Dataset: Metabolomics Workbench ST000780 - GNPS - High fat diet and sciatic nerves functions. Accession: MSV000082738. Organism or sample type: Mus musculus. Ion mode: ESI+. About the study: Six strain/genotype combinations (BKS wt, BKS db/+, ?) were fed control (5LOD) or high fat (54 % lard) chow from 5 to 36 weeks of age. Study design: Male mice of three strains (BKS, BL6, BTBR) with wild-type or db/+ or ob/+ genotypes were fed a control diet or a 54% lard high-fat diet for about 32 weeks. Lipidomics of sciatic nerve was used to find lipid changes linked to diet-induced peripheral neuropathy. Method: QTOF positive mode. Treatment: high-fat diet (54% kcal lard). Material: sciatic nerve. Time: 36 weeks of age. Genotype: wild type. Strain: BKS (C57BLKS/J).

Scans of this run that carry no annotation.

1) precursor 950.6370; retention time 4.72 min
ProductMz,RelativeIntensity
950.6326,999
259.1689,190
709.3569,131
821.4796,124
765.4195,120
803.4691,81
691.3482,66
747.4051,60
599.3583,52
915.5972,52
859.5333,50
543.2941,45
877.5493,35
897.5839,26
415.1748,15
673.5098,15
621.3046,14
655.4211,13
785.4625,12
471.2379,11
639.4286,10
527.2979,10
841.5214,9
933.6127,8
841.5507,8
203.1081,7
221.1180,6

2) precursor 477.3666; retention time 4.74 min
ProductMz,RelativeIntensity
477.3642,999
59.0625,983

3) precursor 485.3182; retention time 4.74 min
ProductMz,RelativeIntensity
351.2576,999
485.3121,933
425.2959,106
369.2747,71
467.3411,71
425.3151,43
426.3774,39
369.2936,36
362.9268,36

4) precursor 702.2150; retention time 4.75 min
ProductMz,RelativeIntensity
702.2145,999
355.0689,712
371.1003,531
445.1182,412
429.0886,410
341.0180,368
266.9986,193
643.2958,188
281.0496,181
644.2948,158
667.1743,149
223.0630,147
297.0780,59
147.0647,46
369.2282,46
207.0329,46
463.1250,40
644.3338,38
324.9921,33
400.9847,32
297.0956,24

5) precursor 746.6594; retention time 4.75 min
ProductMz,RelativeIntensity
409.3278,999
360.3253,355
746.6697,75
184.0731,58

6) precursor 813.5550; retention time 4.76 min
ProductMz,RelativeIntensity
813.5472,999
184.0734,116
337.2724,86
698.5519,77
796.5195,71
338.2755,62
643.2903,38
536.4650,28
193.0209,28
362.2845,27
361.2762,26
716.5928,21
536.5068,19
778.5034,17
185.0414,16
339.2872,16
193.0598,11
634.5200,10
628.5472,10
796.5875,9
778.5349,9
264.2704,8
133.1077,8
643.2653,8
623.3055,8
340.2856,6
621.3076,5

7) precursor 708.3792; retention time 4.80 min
ProductMz,RelativeIntensity
708.3755,999
621.3062,132
88.0764,107
509.1837,16
565.2472,15

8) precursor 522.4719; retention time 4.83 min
ProductMz,RelativeIntensity
505.4460,999
522.4727,780
313.3098,197
255.2670,99
184.0727,61
57.0740,55
71.0879,53
117.0928,50
59.0515,43
505.3681,41
197.2264,40
85.1025,39

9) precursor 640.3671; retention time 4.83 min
ProductMz,RelativeIntensity
623.3149,999
511.1913,232
567.2539,211
510.1895,123
566.2497,61
622.3138,59
455.1297,57
454.1264,44
336.1819,34

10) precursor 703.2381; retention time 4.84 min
ProductMz,RelativeIntensity
643.2894,999
356.0699,298
355.0704,291
372.1023,284
446.1194,263
430.0886,245
371.1011,238
429.0894,132
342.0202,130
668.1771,126
445.1186,118
341.0171,117
281.0488,88
223.0644,86
282.0516,68
266.9991,60
267.9988,52
298.0827,50
297.0829,46
224.0643,36
645.2950,33
644.2866,32

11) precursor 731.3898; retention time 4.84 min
ProductMz,RelativeIntensity
731.3923,999
111.0914,902
184.0723,214
643.2917,131
643.3195,65
339.3051,48
133.0862,40

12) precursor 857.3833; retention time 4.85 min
ProductMz,RelativeIntensity
237.0827,999
857.3779,515
672.5010,380
195.0348,195
671.4959,53
725.5668,40
